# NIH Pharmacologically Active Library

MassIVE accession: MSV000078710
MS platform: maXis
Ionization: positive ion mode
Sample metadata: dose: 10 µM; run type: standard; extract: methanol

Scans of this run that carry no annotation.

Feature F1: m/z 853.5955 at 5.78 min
226.950; 1000 | 243.179; 642 | 299.172; 793 | 392.296; 849 | 401.120; 642 | 405.926; 548 | 500.999; 604 | 518.052; 585 | 541.765; 661 | 585.324; 736 | 608.764; 585 | 616.824; 623 | 646.845; 585 | 657.748; 755 | 666.963; 774 | 716.709; 604 | 742.350; 661 | 751.963; 604 | 789.987; 868 | 793.958; 585 | 808.007; 774 | 833.040; 585

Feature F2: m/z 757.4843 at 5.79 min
226.956; 796 | 242.927; 694 | 271.163; 745 | 290.180; 661 | 322.875; 694 | 331.178; 813 | 352.900; 694 | 367.152; 1000 | 386.879; 712 | 387.102; 694 | 419.222; 762 | 471.877; 644 | 475.893; 694 | 504.073; 627 | 508.794; 762 | 543.072; 678 | 549.179; 830 | 570.882; 779 | 666.973; 627 | 673.858; 712 | 732.180; 729 | 734.287; 661

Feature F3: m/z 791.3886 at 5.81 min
132.987; 70 | 198.978; 56 | 239.900; 59 | 267.808; 80 | 287.964; 64 | 335.061; 62 | 361.091; 66 | 388.144; 62 | 407.181; 1000 | 407.302; 70 | 408.183; 445 | 409.176; 87 | 409.189; 103 | 425.197; 64 | 466.161; 58 | 499.543; 72 | 521.987; 70 | 550.720; 80 | 555.171; 55 | 565.129; 83 | 700.718; 58 | 785.613; 62

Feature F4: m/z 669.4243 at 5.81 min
142.058; 80 | 155.075; 76 | 167.826; 97 | 171.063; 88 | 183.097; 88 | 200.100; 82 | 243.120; 88 | 286.186; 126 | 306.212; 80 | 329.948; 95 | 349.413; 90 | 360.335; 93 | 387.035; 78 | 389.836; 82 | 391.264; 80 | 407.169; 227 | 428.046; 84 | 471.747; 86 | 523.293; 86 | 558.327; 84 | 601.386; 84 | 669.417; 1000

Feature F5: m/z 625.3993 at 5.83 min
92.009; 95 | 127.037; 93 | 142.063; 141 | 156.075; 101 | 169.087; 89 | 184.109; 79 | 211.196; 85 | 229.112; 87 | 273.121; 87 | 285.171; 111 | 318.662; 83 | 323.820; 83 | 334.170; 83 | 366.916; 87 | 419.206; 81 | 492.973; 89 | 498.224; 131 | 505.236; 83 | 506.481; 111 | 551.328; 119 | 574.012; 83 | 625.394; 1000

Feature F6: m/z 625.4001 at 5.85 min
57.022; 60 | 105.023; 62 | 143.054; 76 | 186.080; 97 | 243.123; 74 | 245.104; 66 | 260.106; 62 | 269.126; 63 | 287.150; 59 | 303.145; 55 | 325.401; 55 | 352.736; 57 | 363.204; 60 | 375.205; 62 | 376.190; 60 | 437.174; 59 | 480.271; 74 | 486.757; 60 | 539.378; 70 | 553.284; 60 | 622.430; 79 | 625.391; 1000

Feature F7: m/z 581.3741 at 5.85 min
127.037; 757 | 155.065; 728 | 186.072; 671 | 200.094; 600 | 210.996; 600 | 215.098; 643 | 239.124; 586 | 242.082; 728 | 243.118; 1000 | 252.931; 629 | 257.125; 586 | 260.132; 786 | 297.138; 686 | 298.230; 714 | 320.127; 557 | 362.260; 829 | 381.185; 557 | 439.090; 786 | 466.144; 614 | 509.279; 614 | 520.452; 600 | 525.281; 543

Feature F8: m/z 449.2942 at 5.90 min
111.040; 154 | 134.070; 144 | 140.985; 170 | 168.143; 122 | 171.979; 115 | 182.825; 135 | 196.936; 125 | 224.934; 144 | 237.962; 119 | 255.043; 154 | 264.920; 154 | 265.014; 144 | 300.068; 131 | 305.324; 170 | 313.199; 122 | 319.657; 144 | 331.863; 179 | 341.250; 173 | 360.259; 154 | 365.156; 122 | 386.914; 119 | 449.289; 1000

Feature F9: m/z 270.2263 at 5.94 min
57.988; 324 | 112.944; 438 | 129.071; 419 | 131.002; 333 | 135.098; 400 | 149.916; 495 | 156.077; 419 | 157.089; 581 | 170.095; 381 | 171.103; 409 | 172.104; 752 | 184.111; 1000 | 185.069; 352 | 185.116; 772 | 190.161; 381 | 198.123; 400 | 210.063; 238 | 212.148; 362 | 233.939; 152 | 240.104; 333 | 242.075; 419 | 259.112; 505

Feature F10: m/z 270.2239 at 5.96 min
80.916; 213 | 133.067; 241 | 146.059; 352 | 156.079; 426 | 157.022; 398 | 158.126; 306 | 169.097; 380 | 170.086; 324 | 170.093; 241 | 170.104; 417 | 170.978; 417 | 171.103; 1000 | 172.110; 639 | 172.128; 334 | 174.089; 269 | 184.105; 778 | 198.125; 519 | 236.984; 296 | 246.899; 232 | 251.057; 324

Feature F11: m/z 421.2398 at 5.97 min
114.036; 608 | 125.996; 546 | 136.073; 320 | 146.983; 1000 | 147.992; 309 | 148.987; 516 | 151.186; 320 | 190.093; 371 | 191.189; 433 | 221.057; 371 | 263.872; 392 | 287.107; 454 | 295.189; 268 | 297.159; 412 | 303.911; 392 | 320.808; 423 | 321.143; 423 | 321.179; 649 | 346.199; 402 | 351.190; 320 | 414.926; 247 | 419.186; 309

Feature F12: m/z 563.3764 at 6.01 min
158.086; 574 | 159.064; 741 | 164.144; 834 | 190.120; 630 | 227.068; 889 | 242.866; 685 | 249.930; 593 | 264.892; 648 | 266.153; 648 | 278.794; 981 | 284.187; 611 | 300.845; 759 | 352.834; 611 | 371.172; 1000 | 376.857; 741 | 431.219; 852 | 477.293; 630 | 522.630; 908 | 525.336; 815 | 534.113; 666 | 561.370; 611 | 561.526; 593

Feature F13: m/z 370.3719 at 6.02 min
46.944; 259 | 54.996; 236 | 56.060; 270 | 68.039; 241 | 100.113; 822 | 111.027; 259 | 142.161; 1000 | 143.164; 546 | 158.931; 270 | 161.131; 270 | 171.005; 253 | 184.077; 310 | 195.963; 247 | 202.183; 408 | 218.916; 241 | 243.121; 305 | 263.200; 299 | 277.003; 305 | 314.124; 259 | 324.344; 310 | 352.161; 259 | 370.373; 529

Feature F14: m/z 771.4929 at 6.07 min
127.071; 192 | 257.126; 207 | 271.144; 226 | 305.092; 202 | 351.874; 188 | 373.238; 154 | 407.187; 202 | 420.218; 212 | 449.790; 168 | 463.352; 216 | 467.814; 159 | 509.967; 221 | 528.237; 159 | 549.288; 245 | 549.918; 216 | 569.315; 202 | 571.255; 216 | 604.148; 159 | 617.038; 163 | 731.541; 274 | 769.504; 178 | 771.485; 1000

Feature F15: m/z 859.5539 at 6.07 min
176.948; 1000 | 237.932; 720 | 248.211; 760 | 301.142; 800 | 371.168; 680 | 372.173; 960 | 410.305; 560 | 463.913; 600 | 507.274; 960 | 517.161; 560 | 537.670; 740 | 538.857; 660 | 556.692; 600 | 596.857; 660 | 606.808; 800 | 627.983; 640 | 641.345; 860 | 656.719; 600 | 661.026; 760 | 668.672; 860 | 789.290; 660 | 801.504; 820

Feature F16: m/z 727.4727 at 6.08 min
139.005; 559 | 235.974; 1000 | 264.879; 441 | 278.090; 618 | 287.137; 456 | 298.887; 456 | 331.157; 485 | 340.098; 603 | 414.116; 691 | 433.789; 471 | 435.216; 691 | 453.199; 574 | 460.759; 456 | 533.584; 897 | 558.873; 574 | 573.083; 456 | 576.743; 515 | 584.936; 559 | 594.739; 485 | 641.431; 618 | 684.732; 500 | 724.479; 721

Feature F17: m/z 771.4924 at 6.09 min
108.957; 85 | 119.092; 87 | 123.040; 83 | 151.076; 92 | 186.088; 90 | 199.093; 98 | 200.094; 73 | 202.087; 87 | 219.175; 74 | 227.125; 78 | 243.118; 73 | 259.106; 80 | 272.155; 78 | 373.141; 92 | 400.798; 115 | 418.766; 80 | 422.902; 80 | 482.875; 94 | 483.960; 85 | 684.977; 94 | 687.349; 85 | 771.488; 1000

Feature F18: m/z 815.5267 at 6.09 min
177.043; 688 | 243.123; 574 | 262.123; 558 | 312.011; 656 | 438.365; 755 | 471.277; 820 | 489.704; 705 | 505.125; 1000 | 505.223; 820 | 509.073; 607 | 509.289; 755 | 514.896; 688 | 518.792; 721 | 539.402; 541 | 551.291; 623 | 621.550; 639 | 654.889; 607 | 706.728; 525 | 716.012; 721 | 738.106; 574 | 790.688; 869 | 813.541; 804

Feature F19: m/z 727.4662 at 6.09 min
127.037; 92 | 155.065; 83 | 200.100; 101 | 278.210; 112 | 287.157; 108 | 301.159; 83 | 333.236; 90 | 366.146; 128 | 375.196; 97 | 399.063; 119 | 401.958; 85 | 416.147; 90 | 419.190; 115 | 419.227; 83 | 478.755; 103 | 479.247; 90 | 541.104; 83 | 547.368; 135 | 624.044; 88 | 656.362; 88 | 682.474; 85 | 727.460; 1000

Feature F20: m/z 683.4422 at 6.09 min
111.046; 222 | 144.070; 253 | 155.068; 227 | 220.943; 178 | 237.861; 231 | 240.916; 240 | 260.013; 227 | 271.147; 196 | 326.857; 178 | 327.192; 164 | 361.292; 204 | 371.160; 169 | 424.254; 204 | 435.208; 169 | 441.826; 160 | 461.969; 227 | 543.287; 227 | 577.097; 173 | 619.389; 178 | 656.698; 164 | 681.433; 182 | 683.433; 1000

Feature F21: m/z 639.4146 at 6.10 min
141.047; 715 | 146.958; 750 | 171.064; 715 | 186.094; 625 | 199.099; 750 | 216.092; 643 | 230.119; 750 | 243.123; 821 | 287.134; 804 | 290.876; 786 | 299.059; 679 | 308.858; 607 | 322.868; 750 | 363.315; 1000 | 385.256; 643 | 392.206; 786 | 419.194; 768 | 492.231; 715 | 513.273; 768 | 567.337; 821 | 636.907; 661 | 637.384; 857

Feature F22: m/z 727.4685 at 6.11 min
155.060; 36 | 158.963; 35 | 215.013; 49 | 243.117; 45 | 258.881; 47 | 273.133; 35 | 287.142; 73 | 309.852; 37 | 366.142; 44 | 389.219; 59 | 391.221; 47 | 401.156; 44 | 406.211; 40 | 419.218; 49 | 435.220; 37 | 463.257; 85 | 470.844; 47 | 479.229; 40 | 532.788; 37 | 585.161; 41 | 641.339; 76 | 727.460; 1000

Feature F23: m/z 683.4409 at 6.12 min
85.983; 558 | 107.964; 616 | 122.090; 512 | 131.086; 581 | 184.106; 488 | 186.085; 488 | 227.121; 558 | 231.131; 523 | 259.137; 523 | 301.132; 861 | 303.137; 523 | 331.167; 826 | 344.202; 593 | 405.166; 1000 | 435.214; 570 | 463.278; 500 | 547.828; 535 | 550.164; 512 | 586.968; 570 | 597.322; 837 | 664.473; 732 | 681.412; 546

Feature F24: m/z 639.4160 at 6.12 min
111.040; 417 | 127.032; 437 | 134.098; 544 | 137.015; 398 | 165.941; 505 | 171.064; 456 | 200.018; 437 | 220.931; 417 | 250.184; 398 | 251.161; 553 | 301.139; 728 | 304.226; 408 | 315.059; 427 | 315.104; 505 | 331.185; 398 | 359.210; 398 | 361.197; 1000 | 362.260; 534 | 363.193; 495 | 445.511; 427 | 453.308; 485 | 553.290; 534

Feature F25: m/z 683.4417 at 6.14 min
117.108; 28 | 130.013; 29 | 133.064; 33 | 139.995; 28 | 141.056; 28 | 155.063; 27 | 199.090; 29 | 200.094; 29 | 216.095; 29 | 259.131; 33 | 290.174; 37 | 303.131; 31 | 331.178; 64 | 347.908; 27 | 400.957; 27 | 472.094; 28 | 510.214; 30 | 533.055; 29 | 597.331; 44 | 598.317; 33 | 680.424; 29 | 683.433; 1000

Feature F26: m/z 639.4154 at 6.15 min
126.070; 51 | 127.044; 47 | 184.104; 58 | 187.062; 57 | 199.088; 78 | 200.101; 96 | 203.019; 45 | 249.973; 49 | 279.080; 46 | 287.144; 133 | 288.802; 49 | 301.144; 83 | 361.199; 65 | 362.185; 84 | 365.142; 45 | 368.786; 46 | 376.200; 47 | 516.455; 50 | 553.304; 241 | 595.316; 54 | 622.757; 51 | 639.407; 1000

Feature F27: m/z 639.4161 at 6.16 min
127.036; 49 | 155.069; 82 | 156.074; 36 | 164.994; 36 | 171.060; 66 | 199.097; 75 | 201.098; 35 | 232.088; 36 | 243.118; 66 | 271.154; 40 | 279.037; 39 | 287.139; 52 | 347.166; 36 | 375.203; 52 | 391.177; 44 | 392.206; 42 | 473.041; 35 | 513.268; 64 | 553.299; 179 | 554.302; 35 | 609.944; 35 | 639.407; 1000

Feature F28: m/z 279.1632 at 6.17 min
51.080; 38 | 89.038; 34 | 90.055; 46 | 120.947; 59 | 121.027; 177 | 132.082; 41 | 147.076; 43 | 148.831; 45 | 148.979; 42 | 149.022; 1000 | 150.024; 157 | 156.060; 42 | 164.136; 54 | 167.030; 47 | 178.872; 53 | 183.912; 56 | 184.071; 36 | 190.952; 53 | 195.097; 39 | 238.853; 47 | 239.096; 54 | 245.120; 43

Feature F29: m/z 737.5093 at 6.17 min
217.889; 76 | 260.282; 59 | 347.077; 79 | 398.871; 81 | 419.181; 59 | 419.251; 88 | 446.133; 57 | 455.332; 65 | 458.378; 71 | 483.679; 60 | 509.216; 65 | 510.830; 57 | 577.067; 60 | 582.987; 89 | 595.345; 71 | 597.542; 77 | 620.582; 77 | 623.949; 57 | 624.695; 69 | 683.430; 69 | 719.696; 65 | 737.500; 1000

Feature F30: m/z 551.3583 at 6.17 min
111.045; 98 | 112.055; 77 | 127.039; 86 | 141.056; 77 | 156.074; 145 | 171.062; 104 | 172.058; 98 | 188.067; 75 | 194.156; 81 | 269.893; 86 | 271.157; 108 | 331.182; 94 | 367.423; 94 | 388.286; 79 | 400.367; 102 | 437.532; 88 | 440.204; 79 | 465.246; 83 | 466.239; 77 | 521.370; 104 | 537.277; 81 | 551.356; 1000

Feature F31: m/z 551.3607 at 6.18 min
127.038; 102 | 129.986; 108 | 171.067; 128 | 176.948; 89 | 183.103; 94 | 188.059; 91 | 193.195; 75 | 199.099; 152 | 200.104; 89 | 210.966; 87 | 257.119; 87 | 261.897; 79 | 287.141; 163 | 303.142; 81 | 331.178; 134 | 362.897; 83 | 385.846; 98 | 401.790; 94 | 444.843; 77 | 465.243; 287 | 547.287; 83 | 551.355; 1000

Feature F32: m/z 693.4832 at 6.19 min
135.000; 45 | 169.978; 60 | 244.727; 57 | 267.720; 52 | 298.030; 41 | 301.145; 82 | 325.854; 48 | 391.331; 60 | 452.480; 76 | 462.293; 42 | 466.780; 44 | 473.352; 58 | 481.157; 45 | 483.745; 42 | 523.311; 54 | 534.116; 41 | 547.711; 44 | 600.947; 45 | 644.023; 49 | 672.335; 42 | 691.727; 46 | 693.478; 1000

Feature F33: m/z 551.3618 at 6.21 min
111.040; 473 | 127.037; 431 | 128.919; 319 | 142.065; 266 | 156.075; 686 | 171.064; 298 | 183.096; 271 | 188.068; 574 | 199.094; 750 | 200.100; 442 | 215.094; 426 | 216.090; 442 | 281.098; 287 | 287.147; 723 | 348.161; 271 | 362.041; 261 | 366.123; 277 | 425.216; 1000 | 430.227; 292 | 465.244; 798 | 466.254; 261 | 523.266; 261

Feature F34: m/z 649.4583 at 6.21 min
237.088; 697 | 250.184; 733 | 259.109; 768 | 283.054; 839 | 289.103; 643 | 291.073; 679 | 325.843; 804 | 419.193; 1000 | 461.806; 822 | 482.245; 875 | 486.147; 643 | 517.545; 643 | 525.919; 714 | 528.469; 929 | 531.695; 858 | 549.012; 714 | 586.043; 804 | 591.176; 839 | 592.032; 643 | 636.791; 661 | 645.449; 733 | 646.430; 643

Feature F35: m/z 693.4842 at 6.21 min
135.005; 440 | 206.104; 467 | 246.077; 560 | 255.148; 480 | 276.161; 493 | 289.909; 773 | 301.131; 453 | 310.879; 480 | 311.206; 467 | 313.210; 400 | 337.189; 440 | 344.224; 480 | 367.259; 440 | 369.746; 533 | 381.822; 733 | 420.180; 1000 | 469.330; 360 | 490.810; 373 | 573.749; 333 | 605.435; 333 | 614.672; 360 | 644.579; 333

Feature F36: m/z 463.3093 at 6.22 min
111.043; 861 | 139.014; 600 | 141.937; 630 | 154.963; 800 | 171.057; 1000 | 180.008; 692 | 199.093; 600 | 207.994; 661 | 227.023; 492 | 243.129; 538 | 279.905; 508 | 285.843; 861 | 313.168; 677 | 343.825; 415 | 364.180; 585 | 375.058; 585 | 377.176; 723 | 377.205; 707 | 378.198; 585 | 381.460; 646 | 383.157; 523 | 418.884; 492

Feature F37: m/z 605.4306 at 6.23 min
107.084; 606 | 131.858; 656 | 150.062; 721 | 199.928; 574 | 211.103; 787 | 283.107; 803 | 302.140; 737 | 331.204; 770 | 344.900; 524 | 345.166; 623 | 350.396; 656 | 396.133; 754 | 430.334; 508 | 464.414; 656 | 495.300; 918 | 498.961; 1000 | 536.732; 590 | 549.982; 721 | 565.136; 918 | 569.386; 508 | 591.408; 721 | 599.670; 803

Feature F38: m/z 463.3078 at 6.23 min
81.061; 600 | 126.000; 613 | 156.080; 613 | 217.102; 588 | 256.989; 487 | 270.931; 662 | 277.105; 525 | 278.319; 588 | 289.729; 500 | 301.013; 487 | 305.005; 600 | 337.158; 725 | 345.240; 613 | 359.836; 713 | 363.166; 462 | 377.183; 1000 | 378.190; 462 | 378.225; 500 | 399.301; 525 | 437.773; 462 | 458.859; 575 | 460.220; 563

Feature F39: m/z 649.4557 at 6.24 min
134.102; 139 | 208.940; 212 | 240.903; 169 | 260.845; 160 | 262.100; 156 | 291.008; 160 | 303.217; 139 | 352.796; 165 | 354.892; 147 | 373.825; 156 | 395.943; 255 | 404.788; 156 | 417.890; 147 | 436.824; 160 | 440.471; 169 | 516.134; 156 | 519.785; 143 | 581.302; 165 | 593.961; 208 | 603.414; 165 | 626.018; 251 | 649.455; 1000

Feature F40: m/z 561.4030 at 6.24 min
97.032; 48 | 142.158; 33 | 170.087; 35 | 175.097; 47 | 201.126; 34 | 220.934; 40 | 262.932; 34 | 273.127; 62 | 277.131; 54 | 302.154; 43 | 303.085; 42 | 313.210; 45 | 314.271; 36 | 346.840; 36 | 349.800; 48 | 393.207; 37 | 429.971; 37 | 469.705; 35 | 499.766; 39 | 536.110; 35 | 559.350; 55 | 561.397; 1000

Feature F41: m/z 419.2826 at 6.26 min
46.999; 754 | 85.074; 852 | 107.978; 574 | 119.081; 508 | 148.996; 721 | 150.028; 688 | 171.064; 787 | 239.050; 705 | 249.209; 803 | 254.874; 525 | 264.852; 787 | 268.170; 672 | 293.126; 901 | 313.048; 1000 | 313.196; 623 | 330.183; 606 | 335.167; 525 | 341.276; 525 | 355.125; 672 | 361.219; 721 | 391.213; 590 | 408.195; 803

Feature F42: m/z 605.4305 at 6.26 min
132.996; 151 | 155.072; 138 | 158.965; 134 | 184.128; 148 | 219.974; 108 | 231.062; 118 | 259.112; 125 | 276.889; 92 | 286.173; 102 | 287.147; 118 | 301.145; 131 | 328.904; 111 | 353.244; 121 | 373.191; 98 | 375.247; 125 | 388.285; 92 | 437.223; 125 | 469.873; 118 | 487.328; 95 | 492.774; 134 | 497.273; 161 | 605.424; 1000

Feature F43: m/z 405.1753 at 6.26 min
115.058; 181 | 119.087; 156 | 125.093; 181 | 133.064; 1000 | 134.072; 196 | 134.998; 191 | 142.025; 221 | 169.060; 161 | 183.025; 211 | 207.028; 261 | 217.058; 211 | 220.089; 206 | 228.100; 191 | 235.063; 161 | 273.262; 201 | 337.178; 216 | 341.240; 171 | 360.112; 161 | 379.221; 121 | 392.773; 45

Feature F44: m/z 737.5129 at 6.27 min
133.010; 108 | 208.115; 100 | 221.168; 84 | 282.849; 124 | 332.077; 89 | 357.228; 100 | 371.171; 119 | 402.177; 119 | 411.123; 97 | 447.866; 95 | 457.287; 86 | 495.760; 81 | 537.743; 78 | 558.788; 89 | 559.093; 105 | 599.699; 92 | 630.158; 157 | 674.830; 86 | 705.431; 114 | 715.495; 116 | 735.479; 92 | 737.511; 1000

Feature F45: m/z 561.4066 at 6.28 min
158.960; 378 | 208.888; 387 | 257.225; 406 | 281.786; 270 | 283.942; 342 | 288.937; 243 | 301.134; 279 | 304.160; 396 | 337.829; 279 | 346.139; 288 | 348.064; 324 | 357.273; 387 | 377.270; 279 | 427.136; 333 | 430.119; 243 | 437.215; 306 | 447.285; 288 | 450.228; 324 | 518.170; 270 | 558.364; 450 | 559.381; 342 | 561.402; 1000

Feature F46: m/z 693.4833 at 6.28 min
112.112; 865 | 125.980; 1000 | 238.921; 692 | 259.185; 692 | 263.025; 557 | 323.218; 654 | 339.789; 673 | 360.217; 577 | 371.155; 596 | 380.066; 789 | 406.949; 596 | 419.226; 711 | 436.283; 673 | 473.482; 789 | 491.167; 961 | 541.149; 731 | 575.538; 789 | 610.283; 789 | 627.358; 1000 | 636.941; 692 | 674.737; 750 | 681.495; 808

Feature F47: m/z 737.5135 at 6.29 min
130.966; 755 | 192.071; 679 | 242.924; 660 | 243.927; 642 | 262.912; 736 | 273.173; 736 | 313.774; 868 | 323.841; 623 | 330.168; 623 | 333.395; 642 | 404.163; 887 | 429.191; 660 | 450.989; 1000 | 471.846; 547 | 491.445; 887 | 503.774; 585 | 521.792; 736 | 523.207; 717 | 536.142; 755 | 536.788; 679 | 601.279; 717 | 650.601; 604

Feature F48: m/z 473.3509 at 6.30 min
107.966; 51 | 115.078; 52 | 117.072; 42 | 129.968; 45 | 165.893; 43 | 196.917; 47 | 209.937; 41 | 225.000; 55 | 240.116; 44 | 250.934; 42 | 266.172; 41 | 283.108; 46 | 288.829; 41 | 299.720; 60 | 311.055; 73 | 352.149; 55 | 365.202; 78 | 370.060; 65 | 370.248; 48 | 404.208; 43 | 462.709; 41 | 473.346; 1000

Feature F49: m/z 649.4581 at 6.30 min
129.990; 71 | 205.086; 90 | 216.926; 90 | 244.821; 90 | 302.940; 96 | 320.876; 88 | 329.207; 59 | 347.144; 73 | 350.083; 82 | 375.251; 65 | 398.752; 65 | 419.161; 84 | 427.252; 67 | 438.827; 57 | 454.861; 65 | 481.275; 59 | 482.722; 54 | 566.426; 78 | 599.904; 63 | 612.567; 90 | 647.428; 75 | 649.452; 1000

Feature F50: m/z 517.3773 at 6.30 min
88.096; 325 | 113.128; 191 | 135.095; 196 | 187.138; 217 | 199.000; 155 | 264.933; 186 | 267.186; 170 | 281.095; 175 | 289.147; 211 | 301.135; 160 | 313.221; 278 | 353.207; 165 | 355.823; 196 | 378.791; 268 | 381.970; 340 | 382.811; 227 | 397.747; 180 | 438.023; 201 | 445.381; 165 | 447.307; 247 | 461.220; 278 | 517.370; 1000

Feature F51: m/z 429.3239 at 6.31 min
130.993; 116 | 133.104; 150 | 136.915; 111 | 186.094; 111 | 192.098; 145 | 195.025; 84 | 200.838; 79 | 226.843; 100 | 261.137; 87 | 296.870; 90 | 311.174; 103 | 322.879; 87 | 323.219; 84 | 327.260; 92 | 357.243; 108 | 368.217; 113 | 368.343; 84 | 369.085; 100 | 421.132; 82 | 427.354; 84 | 427.667; 95 | 429.320; 1000

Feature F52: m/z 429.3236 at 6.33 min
103.875; 849 | 156.952; 962 | 179.955; 717 | 194.997; 642 | 200.038; 1000 | 212.076; 886 | 239.962; 698 | 255.053; 924 | 257.174; 471 | 257.209; 830 | 277.951; 453 | 303.897; 679 | 311.304; 490 | 316.888; 735 | 321.250; 434 | 351.228; 717 | 369.046; 547 | 387.051; 830 | 402.357; 924 | 407.307; 773 | 409.278; 622 | 426.816; 755

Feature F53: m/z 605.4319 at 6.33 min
106.943; 40 | 287.205; 52 | 303.110; 51 | 313.203; 49 | 315.897; 36 | 329.977; 44 | 357.842; 43 | 362.867; 45 | 370.869; 40 | 386.805; 34 | 418.180; 54 | 446.756; 38 | 453.194; 47 | 468.089; 41 | 491.273; 46 | 500.826; 36 | 502.359; 46 | 545.455; 41 | 549.171; 57 | 559.758; 54 | 565.144; 35 | 605.424; 1000

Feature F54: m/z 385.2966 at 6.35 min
105.942; 229 | 114.911; 340 | 116.934; 268 | 137.074; 274 | 145.917; 268 | 158.986; 366 | 161.113; 261 | 174.042; 353 | 174.116; 255 | 207.017; 242 | 207.054; 333 | 217.117; 281 | 234.969; 255 | 267.974; 359 | 269.015; 248 | 278.897; 353 | 286.251; 242 | 287.890; 301 | 288.944; 242 | 316.250; 242 | 361.995; 261 | 385.293; 1000

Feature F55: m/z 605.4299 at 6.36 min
141.134; 373 | 223.846; 478 | 244.176; 627 | 254.119; 657 | 320.990; 448 | 325.944; 702 | 331.175; 418 | 337.098; 507 | 345.873; 702 | 353.005; 373 | 373.337; 851 | 398.144; 433 | 405.193; 463 | 448.246; 433 | 495.163; 507 | 498.752; 478 | 501.209; 507 | 555.227; 657 | 559.433; 463 | 603.306; 522 | 603.385; 358 | 605.423; 1000

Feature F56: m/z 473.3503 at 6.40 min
115.984; 630 | 129.993; 1000 | 193.214; 741 | 212.151; 741 | 274.870; 889 | 276.347; 741 | 284.203; 685 | 286.884; 685 | 301.172; 815 | 302.189; 704 | 308.921; 759 | 309.180; 833 | 314.321; 685 | 323.143; 722 | 341.236; 667 | 350.377; 741 | 355.841; 870 | 371.232; 852 | 395.698; 759 | 417.809; 704 | 456.513; 759 | 470.952; 667

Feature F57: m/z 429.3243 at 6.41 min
186.102; 88 | 189.046; 128 | 223.096; 97 | 253.108; 103 | 257.100; 119 | 261.153; 191 | 265.805; 178 | 273.209; 200 | 291.956; 103 | 297.189; 128 | 304.862; 150 | 308.889; 144 | 311.279; 106 | 312.284; 112 | 340.662; 100 | 341.206; 106 | 361.272; 122 | 365.263; 106 | 387.188; 119 | 420.225; 141 | 426.129; 122 | 429.318; 1000

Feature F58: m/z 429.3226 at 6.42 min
157.079; 791 | 169.102; 744 | 196.875; 744 | 206.090; 1000 | 210.153; 744 | 219.947; 744 | 220.922; 767 | 234.835; 907 | 241.027; 837 | 246.868; 860 | 251.000; 744 | 313.196; 791 | 337.167; 1000 | 346.829; 977 | 356.187; 907 | 377.823; 837 | 386.222; 953 | 399.742; 860 | 402.968; 1000 | 406.480; 977 | 409.289; 930 | 410.260; 860

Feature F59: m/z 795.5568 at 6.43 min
133.990; 685 | 163.810; 833 | 260.960; 630 | 262.912; 704 | 303.852; 1000 | 309.180; 648 | 344.893; 630 | 359.025; 852 | 388.835; 759 | 448.874; 871 | 459.350; 685 | 472.980; 796 | 473.838; 648 | 477.919; 667 | 498.028; 852 | 504.699; 889 | 577.479; 630 | 578.129; 704 | 580.927; 704 | 607.822; 908 | 652.471; 741 | 793.544; 759

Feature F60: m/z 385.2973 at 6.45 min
110.866; 1000 | 122.097; 647 | 128.064; 902 | 135.107; 745 | 145.130; 980 | 158.066; 628 | 159.988; 608 | 173.942; 530 | 191.145; 589 | 215.048; 687 | 221.135; 765 | 221.811; 902 | 230.064; 922 | 268.825; 628 | 309.186; 589 | 327.087; 843 | 332.248; 451 | 336.174; 647 | 361.110; 608 | 365.149; 726 | 383.317; 961 | 383.360; 667
